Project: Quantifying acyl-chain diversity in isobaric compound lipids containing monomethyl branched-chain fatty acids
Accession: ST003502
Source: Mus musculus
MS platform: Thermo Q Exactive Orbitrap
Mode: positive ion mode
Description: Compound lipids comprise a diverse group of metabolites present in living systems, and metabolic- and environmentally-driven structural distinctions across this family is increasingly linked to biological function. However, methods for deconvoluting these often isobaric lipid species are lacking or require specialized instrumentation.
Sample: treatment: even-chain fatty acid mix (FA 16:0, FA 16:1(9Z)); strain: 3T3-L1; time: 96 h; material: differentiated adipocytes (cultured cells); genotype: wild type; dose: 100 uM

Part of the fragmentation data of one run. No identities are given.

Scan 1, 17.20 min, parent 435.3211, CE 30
50.0224	65
60.3380	79
62.2207	79
63.7650	73
94.0142	88
179.1960	91
180.6710	100
212.3158	96

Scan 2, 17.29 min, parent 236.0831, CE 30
53.6458	5
55.0091	4
73.8008	5
74.5886	5
89.7815	6
120.6847	5
163.8405	6
205.7140	6
236.0834	100

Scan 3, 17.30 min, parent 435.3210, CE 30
54.3232	39
63.1331	45
63.6680	38
96.9213	48
98.9838	100
128.7044	47
139.2667	55
393.2050	51

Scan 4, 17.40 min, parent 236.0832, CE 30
60.2789	4
64.6856	5
78.5165	5
88.8365	5
92.0097	7
118.0966	6
141.3346	5
214.4739	5
236.0834	100

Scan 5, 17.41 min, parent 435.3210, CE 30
55.5322	69
56.0980	73
56.7117	66
57.4273	77
61.3107	73
72.5783	76
89.5779	87
212.2483	89
250.6944	85
308.9495	100

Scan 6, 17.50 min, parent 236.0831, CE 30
52.9151	5
56.9373	5
147.0072	6
236.0833	100

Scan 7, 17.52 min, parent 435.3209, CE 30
50.9911	56
51.9086	57
75.8759	71
92.0126	92
102.9811	96
109.9063	100

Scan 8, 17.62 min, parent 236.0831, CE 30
60.5708	5
67.5350	5
71.1801	5
71.8705	6
77.5287	6
80.5656	5
84.2572	6
92.0126	7
97.4209	7
104.2808	7
116.2444	6
119.2375	7
180.9607	6
236.0833	100

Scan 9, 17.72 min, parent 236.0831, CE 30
101.0113	6
178.1285	5
185.1395	5
236.0833	100

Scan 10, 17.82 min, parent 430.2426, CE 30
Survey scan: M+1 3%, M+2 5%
67.8973	58
77.9230	55
92.0084	100
145.1833	61
223.9287	65
398.0718	67

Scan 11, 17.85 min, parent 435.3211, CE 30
58.1787	86
61.2112	81
77.8024	88
115.3313	96
119.1813	84
120.5231	100
120.5301	99
121.0120	90
176.4994	87

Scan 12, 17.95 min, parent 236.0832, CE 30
80.3522	4
92.0081	9
115.4640	5
186.5749	5
211.3452	7
236.0835	100

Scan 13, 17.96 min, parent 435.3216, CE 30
57.0700	24
162.1190	13
187.9349	13
252.0678	13
273.1903	13
435.3246	100

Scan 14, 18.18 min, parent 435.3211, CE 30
57.0698	26
92.0080	100
174.1534	36
215.0981	35

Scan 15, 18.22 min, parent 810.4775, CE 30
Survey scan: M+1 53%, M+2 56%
66.9669	11
86.0964	29
146.9814	100
147.9321	13
174.9462	12
190.0435	12
214.8288	13
356.3908	13
414.0547	14
569.4561	55
693.4435	33
752.5208	23

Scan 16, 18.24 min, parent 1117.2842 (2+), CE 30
324.7544	4
338.9995	5
435.9497	5
439.2173	8
485.1768	5
547.4725	30
548.4764	6
569.4535	100
569.5359	5
570.4609	26
635.2993	6
693.4445	71
693.5463	5
694.4456	26
752.5190	85
753.5175	33
1672.0806	6

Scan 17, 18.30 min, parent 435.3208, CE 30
53.7481	80
82.6062	78
88.4636	79
95.0854	90
103.1225	90
252.5585	100

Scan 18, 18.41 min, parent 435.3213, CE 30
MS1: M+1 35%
55.7360	69
60.2700	64
67.6362	71
92.0094	100
103.6604	71
117.7214	74
120.2445	71
136.1886	81
159.1350	90
221.4644	84

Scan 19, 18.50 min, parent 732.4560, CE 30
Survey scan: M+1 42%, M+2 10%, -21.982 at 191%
89.0598	5
92.0072	11
92.0131	9
124.9998	5
142.9461	5
167.9790	28
184.0728	100
185.0766	25
185.9907	12
186.0775	7
299.1953	15
373.3666	5
413.2078	29
435.1865	9
452.4232	5
478.2280	18
732.4501	44

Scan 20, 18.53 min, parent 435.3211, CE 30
50.8772	68
77.5038	74
112.9007	84
114.0046	68
192.9144	100

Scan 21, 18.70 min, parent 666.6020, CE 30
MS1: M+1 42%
54.0526	6
72.0880	8
92.0092	36
98.0073	8
167.9746	7
283.2622	100
287.8731	9
309.2780	73
326.6810	9
536.9055	9
666.6046	11

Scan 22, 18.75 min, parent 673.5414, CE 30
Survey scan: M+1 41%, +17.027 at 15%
75.9973	4
88.1120	100
92.0089	6
92.0136	7
179.1165	4
405.6734	5
526.2022	5
648.5328	5

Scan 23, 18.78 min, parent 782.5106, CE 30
86.0963	9
162.9557	5
184.0729	100

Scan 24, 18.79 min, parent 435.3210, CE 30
94.1143	78
138.1329	83
239.1180	90
275.0554	74
354.6520	100

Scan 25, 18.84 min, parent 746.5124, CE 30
86.0963	8
92.0101	7
184.0730	100
185.0766	24
186.0773	9
385.2725	9

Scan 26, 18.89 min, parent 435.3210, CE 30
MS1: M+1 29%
67.9049	71
92.0114	100
98.9844	84
105.8712	79
164.9879	83

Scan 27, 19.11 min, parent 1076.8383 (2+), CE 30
354.6813	5
386.5470	5
542.4877	100
543.4958	14
563.8157	6
666.4805	91
667.4875	11
725.5577	59
726.5600	6
1923.7571	6

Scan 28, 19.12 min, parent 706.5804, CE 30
86.0961	7
184.0729	100

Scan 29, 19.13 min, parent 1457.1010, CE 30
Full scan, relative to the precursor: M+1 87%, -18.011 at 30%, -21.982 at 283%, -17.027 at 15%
113.8834	4
146.9810	50
184.0718	5
216.8167	5
354.2750	5
400.6763	5
542.4901	100
549.4821	14
571.4625	19
666.4795	94
695.4548	18
697.3106	6
725.5566	36
754.5344	27
1174.9552	5

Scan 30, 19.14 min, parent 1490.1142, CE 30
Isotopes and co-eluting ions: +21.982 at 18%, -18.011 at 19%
124.9996	4
184.0729	100
185.0757	6

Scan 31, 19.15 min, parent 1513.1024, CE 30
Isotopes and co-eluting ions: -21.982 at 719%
104.1070	5
114.9629	5
120.3620	5
120.9295	5
124.9997	5
139.7110	5
146.9817	14
173.1252	5
184.0732	100
383.3564	6
1084.7532	6

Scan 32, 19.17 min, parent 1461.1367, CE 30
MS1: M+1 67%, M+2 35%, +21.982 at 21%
124.9993	5
184.0728	100

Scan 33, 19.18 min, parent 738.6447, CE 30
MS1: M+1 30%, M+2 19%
86.0963	7
184.0729	100

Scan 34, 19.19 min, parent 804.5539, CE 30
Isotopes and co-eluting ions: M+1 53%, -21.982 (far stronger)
69.8956	13
86.0963	51
92.0083	18
131.8462	13
146.9810	100
184.0728	39
214.9317	15
285.7768	14
313.2690	22
529.1925	17
544.3320	15
578.9156	18
621.4825	78
663.0544	16
694.6781	17
745.4769	18

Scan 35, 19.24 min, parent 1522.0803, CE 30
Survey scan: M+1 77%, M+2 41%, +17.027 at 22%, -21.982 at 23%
124.9992	4
184.0729	100
732.5565	4

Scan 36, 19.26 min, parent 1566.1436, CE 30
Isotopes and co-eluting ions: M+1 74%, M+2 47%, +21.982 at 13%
184.0729	100
597.4880	5
758.5701	5
884.5038	5
1090.9244	4

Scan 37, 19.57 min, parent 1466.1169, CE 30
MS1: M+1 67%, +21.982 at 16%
124.9996	4
184.0728	100

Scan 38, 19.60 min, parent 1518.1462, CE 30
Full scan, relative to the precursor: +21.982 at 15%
184.0729	100

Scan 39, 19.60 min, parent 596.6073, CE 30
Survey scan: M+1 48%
88.1120	100
92.0118	9

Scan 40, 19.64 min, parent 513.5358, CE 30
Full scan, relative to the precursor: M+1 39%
259.3105	10
271.3110	100
289.3220	12
